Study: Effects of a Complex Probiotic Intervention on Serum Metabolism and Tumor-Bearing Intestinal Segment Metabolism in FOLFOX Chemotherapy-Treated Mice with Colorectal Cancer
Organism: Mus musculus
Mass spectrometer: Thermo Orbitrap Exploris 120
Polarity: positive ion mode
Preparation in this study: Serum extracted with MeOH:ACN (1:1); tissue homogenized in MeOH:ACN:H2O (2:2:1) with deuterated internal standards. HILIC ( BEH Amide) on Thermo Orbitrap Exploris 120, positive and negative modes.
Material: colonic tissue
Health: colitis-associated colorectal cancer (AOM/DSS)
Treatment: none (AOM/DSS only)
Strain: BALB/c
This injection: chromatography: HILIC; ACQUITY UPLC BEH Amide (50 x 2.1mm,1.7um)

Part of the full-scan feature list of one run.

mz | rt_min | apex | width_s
229.154 | 0.40 | 4.6e5 | 3
364.190 | 0.40 | 4.2e5 | 3
374.211 | 0.40 | 4.0e5 | 3
306.146 | 0.40 | 3.6e5 | 4
297.217 | 0.40 | 2.6e5 | 3
277.216 | 0.40 | 2.5e5 | 5
293.211 | 0.40 | 2.3e5 | 5
192.159 | 0.41 | 2.4e6 | 3
302.305 | 0.41 | 2.2e6 | 3
251.106 | 0.41 | 2.0e6 | 3
771.515 | 0.41 | 1.9e6 | 2
372.293 | 0.41 | 1.9e6 | 3
794.590 | 0.41 | 1.8e6 | 4
764.543 | 0.41 | 1.6e6 | 2
787.488 | 0.41 | 1.5e6 | 2
378.263 | 0.41 | 1.4e6 | 3
406.295 | 0.41 | 1.3e6 | 3
382.295 | 0.41 | 1.2e6 | 4
368.261 | 0.41 | 1.2e6 | 2
297.144 | 0.41 | 1.1e6 | 3
749.533 | 0.41 | 9.5e5 | 2
435.286 | 0.41 | 9.0e5 | 2
325.216 | 0.41 | 8.4e5 | 7
454.330 | 0.41 | 8.3e5 | 2
288.290 | 0.41 | 8.1e5 | 3
380.280 | 0.41 | 7.4e5 | 5
294.145 | 0.41 | 6.9e5 | 3
279.232 | 0.41 | 6.6e5 | 3
339.253 | 0.41 | 5.3e5 | 4
408.311 | 0.41 | 4.8e5 | 3
778.559 | 0.41 | 4.6e5 | 9
603.535 | 0.41 | 4.2e5 | 3
366.202 | 0.41 | 3.8e5 | 4
605.550 | 0.41 | 2.6e5 | 5
814.507 | 0.41 | 1.9e5 | 7
799.560 | 0.41 | 1.8e5 | 6
199.180 | 0.41 | 1.5e5 | 15
311.221 | 0.41 | 1.3e5 | 6
784.548 | 0.42 | 1.9e6 | 7
902.575 | 0.42 | 1.9e6 | 3
808.549 | 0.42 | 1.6e6 | 5
810.681 | 0.42 | 1.6e6 | 2
318.282 | 0.42 | 1.5e6 | 2
636.537 | 0.42 | 1.4e6 | 2
802.559 | 0.42 | 1.2e6 | 5
638.552 | 0.42 | 1.1e6 | 2
762.564 | 0.42 | 9.2e5 | 7
304.186 | 0.42 | 8.5e5 | 9
826.559 | 0.42 | 7.8e5 | 6
760.546 | 0.42 | 7.4e5 | 5
150.055 | 0.42 | 7.3e5 | 3
780.576 | 0.42 | 7.3e5 | 4
273.123 | 0.42 | 6.1e5 | 3
304.285 | 0.42 | 6.0e5 | 3
233.092 | 0.42 | 5.6e5 | 5
270.191 | 0.42 | 5.2e5 | 7
810.560 | 0.42 | 5.0e5 | 5
900.559 | 0.42 | 4.9e5 | 3
782.553 | 0.42 | 4.7e5 | 8
74.060 | 0.42 | 4.2e5 | 7
539.288 | 0.42 | 4.2e5 | 9
830.590 | 0.42 | 3.9e5 | 6
806.553 | 0.42 | 3.9e5 | 13
874.545 | 0.42 | 3.9e5 | 4
907.529 | 0.42 | 3.4e5 | 3
165.102 | 0.42 | 3.0e5 | 4
570.458 | 0.42 | 2.7e5 | 7
836.584 | 0.42 | 2.7e5 | 4
361.236 | 0.42 | 2.6e5 | 6
182.081 | 0.42 | 1.9e5 | 5
923.502 | 0.42 | 1.9e5 | 4
823.560 | 0.42 | 1.6e5 | 7
651.535 | 0.42 | 1.6e5 | 3
876.558 | 0.42 | 1.4e5 | 3
173.085 | 0.42 | 1.3e5 | 14
205.118 | 0.44 | 2.0e6 | 3
796.586 | 0.44 | 1.1e6 | 3
359.219 | 0.44 | 1.0e6 | 3
752.560 | 0.44 | 9.7e5 | 2
426.321 | 0.44 | 9.2e5 | 3
354.264 | 0.44 | 7.9e5 | 3
812.581 | 0.44 | 7.8e5 | 5
317.211 | 0.44 | 6.2e5 | 7
495.320 | 0.44 | 6.1e5 | 13
375.193 | 0.44 | 5.4e5 | 3
757.550 | 0.44 | 5.2e5 | 7
301.217 | 0.44 | 4.4e5 | 5
776.556 | 0.44 | 4.0e5 | 3
627.535 | 0.44 | 3.0e5 | 5
829.477 | 0.44 | 2.8e5 | 4
805.478 | 0.44 | 2.4e5 | 8
363.253 | 0.44 | 2.4e5 | 4
322.143 | 0.44 | 2.2e5 | 4
338.171 | 0.44 | 2.0e5 | 4
767.521 | 0.44 | 1.9e5 | 6
493.303 | 0.44 | 1.9e5 | 9
878.573 | 0.44 | 1.6e5 | 3
620.597 | 0.44 | 1.6e5 | 7
566.550 | 0.44 | 1.6e5 | 10
500.275 | 0.44 | 1.4e5 | 7
314.207 | 0.45 | 2.1e6 | 4
422.290 | 0.45 | 1.3e6 | 4
286.310 | 0.45 | 8.3e5 | 3
722.554 | 0.45 | 7.4e5 | 3
394.259 | 0.45 | 6.8e5 | 4
769.556 | 0.45 | 4.5e5 | 3
738.528 | 0.45 | 4.2e5 | 3
424.306 | 0.45 | 4.1e5 | 9
770.569 | 0.45 | 4.0e5 | 4
89.071 | 0.45 | 3.6e5 | 5
288.199 | 0.45 | 3.5e5 | 2
170.071 | 0.45 | 3.2e5 | 6
415.188 | 0.45 | 3.1e5 | 4
403.245 | 0.45 | 2.8e5 | 3
396.274 | 0.45 | 2.7e5 | 9
332.163 | 0.45 | 2.6e5 | 3
214.180 | 0.45 | 2.4e5 | 3
353.232 | 0.45 | 1.7e5 | 7
193.097 | 0.45 | 1.4e5 | 3
212.149 | 0.46 | 2.2e6 | 3
124.052 | 0.46 | 1.1e6 | 3
279.137 | 0.46 | 9.2e5 | 3
149.074 | 0.46 | 8.4e5 | 3
301.119 | 0.46 | 7.8e5 | 2
482.360 | 0.46 | 7.7e5 | 4
559.350 | 0.46 | 6.2e5 | 3
89.060 | 0.46 | 5.6e5 | 5
459.285 | 0.46 | 5.4e5 | 3
308.160 | 0.46 | 5.2e5 | 3
399.214 | 0.46 | 4.5e5 | 4
439.320 | 0.46 | 4.2e5 | 4
205.097 | 0.46 | 3.8e5 | 2
460.378 | 0.46 | 3.5e5 | 3
133.086 | 0.46 | 3.4e5 | 3
427.299 | 0.46 | 3.1e5 | 7
373.244 | 0.46 | 3.0e5 | 4
358.242 | 0.46 | 2.1e5 | 5
429.315 | 0.46 | 2.0e5 | 7
173.078 | 0.47 | 1.3e6 | 3
277.104 | 0.47 | 1.0e6 | 3
218.092 | 0.47 | 9.9e5 | 6
744.553 | 0.47 | 4.6e5 | 4
533.335 | 0.47 | 4.2e5 | 3
313.237 | 0.47 | 3.4e5 | 3
80.049 | 0.47 | 2.6e5 | 3
475.259 | 0.47 | 2.5e5 | 3
746.569 | 0.47 | 2.5e5 | 3
112.050 | 0.47 | 2.1e5 | 8
484.377 | 0.47 | 2.1e5 | 3
312.132 | 0.47 | 1.5e5 | 7
326.169 | 0.47 | 1.3e5 | 5
358.295 | 0.47 | 1.3e5 | 6
147.055 | 0.47 | 1.2e5 | 6
256.175 | 0.48 | 1.6e6 | 3
284.206 | 0.48 | 1.5e6 | 4
363.082 | 0.48 | 1.1e6 | 3
130.086 | 0.48 | 8.3e5 | 3
456.345 | 0.48 | 7.8e5 | 6
344.218 | 0.48 | 7.2e5 | 3
370.259 | 0.48 | 7.2e5 | 5
318.148 | 0.48 | 5.5e5 | 4
433.269 | 0.48 | 5.1e5 | 4
279.097 | 0.48 | 4.8e5 | 3
102.055 | 0.48 | 4.4e5 | 3
328.321 | 0.48 | 3.9e5 | 3
107.967 | 0.48 | 3.6e5 | 6
123.941 | 0.48 | 2.8e5 | 4
449.243 | 0.48 | 2.1e5 | 4
344.206 | 0.48 | 1.7e5 | 3
70.065 | 0.48 | 1.2e5 | 7
300.202 | 0.49 | 1.8e6 | 3
283.175 | 0.49 | 1.6e6 | 3
131.118 | 0.49 | 1.0e6 | 4
300.192 | 0.49 | 8.2e5 | 5
218.211 | 0.49 | 6.3e5 | 3
86.096 | 0.49 | 6.2e5 | 5
290.171 | 0.49 | 5.5e5 | 5
321.131 | 0.49 | 5.3e5 | 3
328.233 | 0.49 | 4.2e5 | 3
196.144 | 0.49 | 3.7e5 | 3
156.102 | 0.49 | 3.2e5 | 3
187.144 | 0.49 | 3.0e5 | 3
337.237 | 0.49 | 2.6e5 | 13
238.165 | 0.49 | 2.5e5 | 2
513.317 | 0.49 | 2.4e5 | 3
102.091 | 0.49 | 2.3e5 | 7
139.914 | 0.49 | 2.2e5 | 4
278.117 | 0.49 | 2.1e5 | 3
184.003 | 0.49 | 1.6e5 | 7
290.269 | 0.50 | 1.5e6 | 3
235.128 | 0.50 | 9.3e5 | 3
280.165 | 0.50 | 9.1e5 | 3
257.089 | 0.50 | 6.1e5 | 3
375.214 | 0.50 | 6.0e5 | 5
391.188 | 0.50 | 4.8e5 | 5
214.155 | 0.50 | 3.6e5 | 3
129.066 | 0.50 | 3.2e5 | 5
244.136 | 0.50 | 2.3e5 | 4
101.071 | 0.50 | 2.1e5 | 5
157.097 | 0.50 | 1.5e5 | 3
